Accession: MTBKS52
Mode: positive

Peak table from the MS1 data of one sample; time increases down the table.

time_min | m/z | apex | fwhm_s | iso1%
15.86 | 498.498 | 2.4e1 | 5 | -
15.86 | 686.643 | 1.6e1 | 4 | -
15.86 | 645.607 | 1.4e1 | 3 | -
15.86 | 675.637 | 1.4e1 | 2 | -
15.87 | 582.597 | 3.6e1 | 4 | -
15.87 | 619.605 | 2.7e1 | 6 | -
15.87 | 102.074 | 1.6e1 | 5 | -
15.88 | 588.545 | 3.2e1 | 7 | -
15.88 | 102.127 | 2.5e1 | 9 | -
15.88 | 537.512 | 2.2e1 | 4 | -
15.88 | 520.484 | 1.8e1 | 4 | -
15.88 | 170.100 | 1.2e1 | 11 | -
15.88 | 572.490 | 1.1e1 | 4 | -
15.88 | 480.461 | 1.0e1 | 6 | -
15.88 | 506.474 | 1.0e1 | 5 | -
15.89 | 618.595 | 3.9e1 | 12 | -
15.89 | 624.632 | 2.7e1 | 4 | -
15.89 | 565.553 | 2.7e1 | 5 | -
15.89 | 581.584 | 2.6e1 | 3 | -
15.90 | 636.649 | 3.5e1 | 5 | -
15.90 | 186.985 | 2.8e1 | 2 | -
15.90 | 522.502 | 2.4e1 | 6 | -
15.90 | 549.518 | 2.0e1 | 5 | -
15.90 | 217.104 | 1.7e1 | 8 | -
15.90 | 183.962 | 1.3e1 | 3 | -
15.90 | 414.294 | 4.1e0 | 4 | -
15.91 | 580.590 | 3.9e1 | 5 | -
15.91 | 609.603 | 1.8e1 | 6 | -
15.91 | 703.678 | 1.0e1 | 5 | -
15.91 | 570.451 | 9.0e0 | 3 | -
15.91 | 146.981 | 3.4e1 | 11 | -
15.91 | 652.653 | 3.3e1 | 6 | -
15.91 | 650.670 | 2.6e1 | 8 | -
15.91 | 547.521 | 1.2e1 | 4 | -
15.91 | 484.494 | 1.2e1 | 4 | -
15.91 | 645.637 | 1.0e1 | 5 | -
15.91 | 730.674 | 7.1e0 | 4 | -
15.92 | 618.588 | 3.3e1 | 5 | -
15.92 | 616.572 | 2.7e1 | 5 | -
15.92 | 644.607 | 1.9e1 | 5 | -
15.92 | 631.623 | 1.8e1 | 5 | -
15.92 | 492.467 | 1.2e1 | 4 | -
15.93 | 576.538 | 4.3e1 | 4 | -
15.93 | 384.360 | 2.1e1 | 5 | -
15.93 | 142.992 | 1.8e1 | 4 | -
15.93 | 573.502 | 1.6e1 | 6 | -
15.93 | 100.954 | 8.1e0 | 6 | -
15.94 | 633.619 | 2.1e1 | 13 | -
15.94 | 670.629 | 1.7e1 | 9 | -
15.94 | 436.374 | 1.4e1 | 4 | -
15.94 | 511.502 | 1.4e1 | 7 | -
15.94 | 113.964 | 1.0e1 | 6 | -
15.95 | 534.505 | 2.2e1 | 4 | -
15.95 | 510.508 | 2.2e1 | 6 | -
15.95 | 103.957 | 2.0e1 | 3 | -
15.95 | 182.187 | 1.6e1 | 6 | -
15.96 | 559.510 | 9.0e0 | 3 | -
15.97 | 595.591 | 2.0e1 | 3 | -
15.97 | 675.664 | 1.6e1 | 4 | -
15.97 | 407.337 | 8.0e0 | 4 | -
15.97 | 548.518 | 2.8e1 | 7 | -
15.97 | 485.345 | 9.1e0 | 5 | -
15.97 | 488.394 | 8.5e0 | 3 | -
15.98 | 538.534 | 4.1e1 | 3 | -
15.98 | 634.623 | 3.9e1 | 8 | -
15.98 | 580.583 | 3.9e1 | 4 | -
15.98 | 223.987 | 3.9e1 | 6 | -
15.98 | 596.620 | 3.2e1 | 8 | -
15.98 | 547.499 | 1.6e1 | 8 | -
15.98 | 705.700 | 1.3e1 | 4 | -
15.98 | 124.088 | 1.1e1 | 5 | -
15.99 | 562.531 | 3.9e1 | 20 | -
15.99 | 567.561 | 2.8e1 | 9 | -
15.99 | 103.959 | 2.3e1 | 6 | -
15.99 | 535.494 | 1.7e1 | 5 | -
15.99 | 716.734 | 8.9e0 | 4 | -
16.00 | 606.606 | 3.7e1 | 5 | -
16.00 | 186.980 | 2.8e1 | 7 | -
16.00 | 523.508 | 1.4e1 | 3 | -
16.01 | 636.647 | 3.2e1 | 6 | -
16.01 | 546.503 | 2.0e1 | 6 | -
16.01 | 688.678 | 1.8e1 | 6 | -
16.01 | 728.687 | 1.3e1 | 12 | -
16.01 | 504.452 | 8.1e0 | 4 | -
16.01 | 109.102 | 7.1e0 | 4 | -
16.02 | 554.556 | 3.6e1 | 7 | -
16.02 | 638.654 | 2.5e1 | 5 | -
16.02 | 644.621 | 2.3e1 | 4 | -
16.02 | 586.525 | 1.8e1 | 8 | -
16.02 | 576.548 | 3.8e1 | 7 | -
16.02 | 586.543 | 2.4e1 | 4 | -
16.02 | 512.517 | 2.4e1 | 7 | -
16.02 | 679.705 | 1.4e1 | 5 | -
16.03 | 610.615 | 3.5e1 | 5 | -
16.03 | 604.564 | 3.3e1 | 7 | -
16.03 | 622.628 | 3.3e1 | 6 | -
16.03 | 293.290 | 3.2e1 | 3 | -
16.03 | 646.634 | 3.1e1 | 6 | -
16.03 | 526.536 | 3.0e1 | 3 | -
16.03 | 549.516 | 2.2e1 | 5 | -
